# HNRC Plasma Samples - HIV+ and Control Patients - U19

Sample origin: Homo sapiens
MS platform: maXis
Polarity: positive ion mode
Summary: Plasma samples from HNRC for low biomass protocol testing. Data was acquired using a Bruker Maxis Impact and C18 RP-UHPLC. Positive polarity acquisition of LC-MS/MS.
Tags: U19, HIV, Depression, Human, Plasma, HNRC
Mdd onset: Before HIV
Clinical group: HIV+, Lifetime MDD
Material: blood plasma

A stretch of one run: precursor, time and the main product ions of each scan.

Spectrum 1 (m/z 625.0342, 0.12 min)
(393.972, 3) (455.987, 2) (475.994, 3) (477.990, 5) (540.006, 12) (558.017, 4) (622.029, 100) (623.032, 20)

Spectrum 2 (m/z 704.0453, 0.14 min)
(602.015, 7) (644.013, 100) (645.006, 11) (646.010, 8) (685.982, 8)

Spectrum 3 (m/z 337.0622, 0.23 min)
(103.984, 4) (132.003, 56) (134.017, 4) (138.052, 12) (146.019, 41) (160.035, 11) (162.052, 5) (164.030, 6) (175.046, 29) (178.010, 22) (182.043, 7) (189.060, 8) (203.042, 4) (203.077, 28) (204.024, 73) (205.027, 6) (217.055, 8) (221.018, 7) (221.052, 11) (221.087, 9) (233.051, 19) (235.066, 8) (247.067, 5) (261.047, 14) (279.057, 68) (280.058, 7) (293.072, 4) (337.062, 100)

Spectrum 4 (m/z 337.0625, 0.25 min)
(132.003, 64) (138.052, 17) (146.018, 39) (160.034, 13) (164.029, 7) (175.045, 25) (177.057, 4) (178.009, 24) (182.044, 9) (189.062, 8) (190.008, 5) (203.046, 7) (203.078, 36) (204.025, 62) (217.055, 13) (221.019, 8) (221.052, 11) (221.088, 5) (231.056, 10) (233.051, 23) (235.069, 9) (261.047, 18) (275.063, 5) (279.057, 77) (280.065, 7) (289.066, 10) (317.057, 8) (337.062, 100)

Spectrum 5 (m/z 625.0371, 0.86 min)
(393.971, 3) (475.993, 2) (477.989, 5) (540.006, 12) (558.017, 4) (622.029, 100) (623.031, 20)

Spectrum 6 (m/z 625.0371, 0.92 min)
(393.971, 2) (455.989, 2) (475.996, 2) (477.990, 5) (540.007, 11) (558.017, 4) (622.029, 100) (623.032, 20)

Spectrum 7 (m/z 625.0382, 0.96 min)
(393.972, 3) (455.988, 3) (475.995, 3) (477.990, 4) (540.007, 12) (558.017, 4) (622.029, 100) (623.032, 19)

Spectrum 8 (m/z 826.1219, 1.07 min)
(188.071, 38) (189.072, 3) (205.097, 16) (206.101, 2) (621.948, 3) (622.030, 100) (623.031, 22) (624.024, 2) (644.001, 4)

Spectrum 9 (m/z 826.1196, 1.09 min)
(146.060, 3) (159.093, 3) (188.070, 44) (189.073, 5) (205.097, 18) (622.029, 100) (623.031, 17) (644.025, 3)

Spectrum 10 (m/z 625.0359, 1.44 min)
(393.972, 3) (455.988, 2) (475.995, 2) (477.990, 4) (540.006, 12) (558.017, 4) (622.029, 100) (623.032, 20)

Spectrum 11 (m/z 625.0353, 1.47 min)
(393.971, 3) (413.978, 2) (455.989, 3) (475.995, 3) (477.989, 5) (540.006, 13) (558.018, 4) (622.029, 100) (623.032, 18)

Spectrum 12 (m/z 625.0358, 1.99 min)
(393.972, 3) (455.988, 2) (475.994, 3) (477.989, 4) (540.006, 13) (558.017, 4) (622.029, 100) (623.031, 20)

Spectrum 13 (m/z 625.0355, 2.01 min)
(393.971, 3) (413.977, 2) (415.973, 2) (455.988, 3) (475.994, 3) (477.990, 5) (540.006, 14) (558.017, 4) (622.029, 100) (623.032, 19)

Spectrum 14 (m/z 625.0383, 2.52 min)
(393.970, 3) (455.987, 2) (475.993, 2) (477.990, 4) (540.006, 12) (558.017, 3) (622.029, 100) (623.031, 19)

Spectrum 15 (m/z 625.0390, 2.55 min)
(393.971, 3) (455.988, 3) (475.995, 3) (477.989, 5) (540.007, 12) (558.018, 4) (622.029, 100) (623.031, 20)

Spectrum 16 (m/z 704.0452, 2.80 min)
(602.022, 11) (603.025, 8) (622.025, 7) (643.957, 5) (644.013, 100) (645.015, 9)

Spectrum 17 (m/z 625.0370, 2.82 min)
(393.971, 3) (455.988, 3) (475.994, 2) (477.990, 5) (540.006, 12) (541.009, 2) (558.017, 4) (622.029, 100) (623.032, 19)

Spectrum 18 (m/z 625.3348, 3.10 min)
(393.972, 3) (455.987, 3) (475.995, 2) (477.990, 5) (540.006, 13) (541.008, 3) (558.018, 4) (622.028, 100) (623.031, 27)

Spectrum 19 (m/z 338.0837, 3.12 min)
(132.056, 4) (148.076, 3) (167.025, 14) (169.024, 4) (184.053, 100) (185.056, 9) (186.051, 28) (264.013, 11) (282.017, 3)

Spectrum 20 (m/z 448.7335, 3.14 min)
(84.044, 5) (86.097, 9) (87.057, 6) (101.070, 5) (110.070, 8) (133.062, 13) (152.083, 6) (166.062, 6) (171.041, 6) (195.092, 11) (197.105, 9) (197.131, 6) (208.074, 14) (209.104, 12) (213.053, 10) (225.099, 100) (226.104, 13) (230.079, 6) (237.098, 8) (242.155, 6) (247.104, 7) (296.135, 86) (297.139, 6) (322.185, 5) (350.178, 5) (409.225, 16) (410.223, 6) (426.251, 8)

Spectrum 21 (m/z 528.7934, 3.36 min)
(70.064, 16) (101.070, 6) (112.087, 27) (142.122, 6) (158.093, 8) (175.117, 23) (187.145, 69) (188.146, 14) (199.109, 14) (215.114, 6) (215.142, 15) (229.121, 6) (232.144, 9) (251.118, 8) (251.169, 16) (269.126, 7) (345.228, 15) (355.704, 13) (356.210, 7) (364.215, 100) (364.717, 66) (365.221, 7) (366.178, 13) (367.171, 8) (383.207, 11) (485.307, 7) (506.779, 8) (528.794, 87)

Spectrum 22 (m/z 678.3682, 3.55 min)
(86.096, 10) (101.072, 8) (145.059, 9) (173.129, 100) (174.131, 6) (175.121, 21) (201.124, 25) (230.152, 7) (244.127, 6) (258.149, 7) (259.157, 8) (339.211, 13) (345.176, 12) (370.210, 6) (412.263, 7) (440.246, 7) (468.251, 6) (493.267, 7) (529.291, 5) (541.820, 5) (622.025, 19) (642.352, 32) (643.360, 9)

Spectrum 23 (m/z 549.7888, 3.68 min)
(86.095, 5) (110.071, 100) (130.065, 13) (158.094, 6) (159.092, 41) (165.074, 6) (170.059, 11) (173.131, 7) (175.119, 30) (195.088, 10) (216.103, 6) (246.111, 8) (251.126, 9) (271.175, 11) (288.136, 6) (296.150, 37) (297.167, 5) (306.123, 14) (307.120, 6) (316.128, 6) (324.149, 27) (325.152, 9) (357.135, 6) (375.152, 6) (384.266, 7) (435.177, 10) (543.239, 6) (549.787, 20)

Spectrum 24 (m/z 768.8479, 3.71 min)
(120.079, 10) (159.074, 27) (175.119, 10) (187.072, 72) (201.089, 10) (242.081, 12) (274.105, 28) (302.099, 15) (313.116, 19) (320.125, 15) (331.125, 14) (359.116, 13) (428.143, 13) (442.150, 18) (445.251, 52) (446.153, 20) (446.256, 12) (460.165, 27) (574.293, 50) (575.291, 12) (645.330, 100) (646.338, 35) (647.334, 11) (675.812, 16) (758.416, 62) (759.423, 24) (759.848, 21) (768.847, 28)

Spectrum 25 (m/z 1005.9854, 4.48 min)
(86.097, 12) (110.072, 8) (155.082, 23) (263.139, 62) (264.146, 13) (367.238, 22) (368.237, 6) (395.228, 32) (400.196, 13) (464.214, 20) (465.222, 7) (535.289, 8) (563.281, 14) (586.782, 7) (663.808, 8) (677.811, 12) (678.310, 11) (731.844, 24) (732.343, 24) (732.863, 7) (808.884, 71) (809.378, 50) (809.883, 23) (810.378, 13) (842.386, 8) (874.921, 6) (875.418, 8) (1005.988, 100)

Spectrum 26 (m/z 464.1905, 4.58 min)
(137.060, 18) (143.051, 7) (175.076, 7) (191.024, 5) (203.071, 96) (204.074, 20) (288.161, 100) (289.163, 22) (291.164, 6) (464.194, 7)

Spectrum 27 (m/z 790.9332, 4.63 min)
(159.112, 6) (203.106, 3) (259.096, 4) (281.079, 11) (293.066, 7) (319.031, 6) (339.238, 4) (553.130, 4) (555.131, 100) (556.131, 35) (557.132, 7) (559.124, 4) (569.121, 4) (571.100, 3) (573.135, 5) (685.465, 3)

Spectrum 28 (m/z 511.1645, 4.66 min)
(136.075, 3) (175.043, 8) (193.057, 9) (194.059, 3) (211.064, 3) (231.073, 3) (249.086, 3) (259.092, 3) (275.060, 57) (276.059, 8) (293.071, 100) (294.072, 12) (303.054, 3) (311.081, 26) (312.084, 7) (368.981, 3) (412.698, 3)

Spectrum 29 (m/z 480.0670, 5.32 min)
(304.035, 100) (305.038, 17) (306.033, 34) (307.035, 4)

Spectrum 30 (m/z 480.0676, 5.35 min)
(304.035, 100) (305.039, 16) (306.032, 32) (307.034, 3)

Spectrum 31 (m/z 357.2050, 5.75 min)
(105.071, 28) (107.085, 32) (111.080, 27) (119.091, 46) (135.114, 30) (155.142, 61) (158.996, 34) (171.061, 27) (171.141, 27) (186.223, 100) (187.226, 42) (198.183, 47) (216.199, 36) (232.965, 29)

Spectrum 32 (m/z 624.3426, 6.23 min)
(393.971, 3) (455.988, 2) (475.994, 3) (477.990, 5) (540.007, 12) (558.017, 4) (622.029, 100)

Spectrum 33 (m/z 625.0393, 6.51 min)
(393.971, 3) (455.988, 2) (475.994, 3) (477.991, 5) (540.007, 12) (558.017, 4) (622.029, 100) (623.032, 19)

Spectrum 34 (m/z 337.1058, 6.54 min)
(91.054, 58) (161.130, 7) (184.212, 6) (186.221, 25) (200.201, 31) (204.926, 6) (210.221, 66) (246.202, 14) (247.200, 9) (302.286, 100) (303.294, 15) (337.108, 7)

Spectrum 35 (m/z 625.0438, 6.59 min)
(393.971, 3) (455.987, 3) (475.994, 3) (477.989, 5) (540.006, 13) (558.016, 4) (622.029, 100) (623.032, 20)

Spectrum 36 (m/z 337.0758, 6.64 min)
(91.053, 81) (186.221, 23) (200.202, 27) (210.222, 94) (211.227, 17) (212.239, 12) (213.247, 5) (246.198, 15) (248.198, 5) (302.285, 100) (303.292, 24) (337.071, 5)

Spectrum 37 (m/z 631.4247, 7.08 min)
(317.181, 34) (318.187, 9) (319.231, 4) (335.191, 100) (336.194, 26) (337.185, 5) (353.202, 81) (354.203, 20) (355.204, 5) (371.154, 3) (629.409, 3)

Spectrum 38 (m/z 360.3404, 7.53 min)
(182.191, 3) (184.206, 7) (186.221, 5) (324.363, 100) (325.366, 22) (360.340, 30)

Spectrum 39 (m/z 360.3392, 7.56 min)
(184.207, 4) (186.222, 6) (324.363, 100) (325.368, 28) (326.369, 2) (360.339, 27)

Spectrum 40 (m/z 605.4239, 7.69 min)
(602.344, 1) (605.423, 100)

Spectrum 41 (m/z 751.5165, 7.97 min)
(491.380, 4) (493.399, 4) (751.516, 100)

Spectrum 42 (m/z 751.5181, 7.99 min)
(493.407, 1) (751.519, 100)

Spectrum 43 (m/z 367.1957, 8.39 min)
(105.002, 7) (123.013, 6) (132.992, 6) (149.015, 6) (177.089, 5) (209.048, 8) (215.058, 5) (277.115, 6) (367.195, 100)

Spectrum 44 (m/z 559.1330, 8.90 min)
(80.947, 2) (165.090, 2) (223.066, 2) (224.061, 2) (225.061, 5) (227.037, 5) (228.054, 3) (267.996, 2) (268.994, 3) (283.057, 2) (285.007, 2) (286.014, 2) (287.010, 3) (299.064, 3) (300.062, 3) (301.059, 5) (305.020, 2) (355.067, 2) (356.069, 2) (357.071, 4) (358.073, 3) (372.101, 2) (559.131, 100)

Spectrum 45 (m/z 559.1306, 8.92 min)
(73.046, 2) (80.945, 2) (208.029, 2) (223.068, 6) (224.065, 4) (225.061, 6) (226.063, 3) (227.044, 3) (267.002, 2) (268.997, 2) (285.005, 3) (287.014, 2) (299.060, 4) (301.062, 6) (357.071, 6) (358.075, 3) (373.100, 3) (559.131, 100)

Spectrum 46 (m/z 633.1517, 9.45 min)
(225.067, 4) (269.135, 4) (285.012, 3) (299.061, 5) (301.062, 7) (356.072, 5) (357.064, 10) (358.069, 5) (359.024, 4) (361.026, 4) (633.150, 100)

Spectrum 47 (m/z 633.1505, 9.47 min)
(73.046, 3) (80.947, 2) (149.044, 2) (184.889, 1) (223.064, 5) (224.064, 4) (225.045, 4) (282.051, 1) (283.050, 2) (285.011, 3) (286.008, 4) (287.006, 3) (299.067, 4) (300.062, 2) (301.059, 4) (343.010, 2) (355.070, 6) (356.068, 6) (357.070, 13) (358.063, 5) (359.065, 2) (360.033, 2) (362.024, 2) (371.106, 1) (372.110, 1) (373.099, 3) (431.086, 2) (633.149, 100)

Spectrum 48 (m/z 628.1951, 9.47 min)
(73.046, 8) (167.054, 4) (207.031, 5) (223.064, 51) (224.064, 8) (225.045, 19) (226.042, 5) (266.998, 10) (281.054, 13) (285.010, 35) (286.011, 7) (287.010, 5) (297.083, 9) (299.064, 35) (300.065, 11) (301.063, 9) (341.019, 10) (355.071, 100) (356.072, 32) (357.069, 19) (358.069, 5) (359.028, 20) (360.032, 8) (371.102, 21) (372.104, 6) (373.089, 6) (429.095, 8) (430.091, 4)

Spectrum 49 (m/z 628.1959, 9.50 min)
(73.045, 7) (149.047, 5) (207.031, 5) (223.065, 49) (224.063, 9) (225.043, 20) (226.045, 5) (267.002, 10) (281.051, 13) (285.012, 34) (286.012, 13) (287.011, 5) (297.080, 5) (299.062, 30) (300.064, 11) (301.059, 5) (303.024, 5) (341.020, 14) (355.070, 100) (356.071, 21) (357.069, 14) (358.066, 5) (359.030, 20) (360.030, 8) (361.027, 7) (371.102, 24) (372.108, 6) (429.088, 5)

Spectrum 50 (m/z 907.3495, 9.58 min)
(651.389, 1) (907.351, 100)

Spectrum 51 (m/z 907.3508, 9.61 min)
(119.083, 1) (140.066, 1) (283.025, 1) (446.720, 1) (515.195, 1) (886.366, 1) (887.370, 1) (907.349, 100)
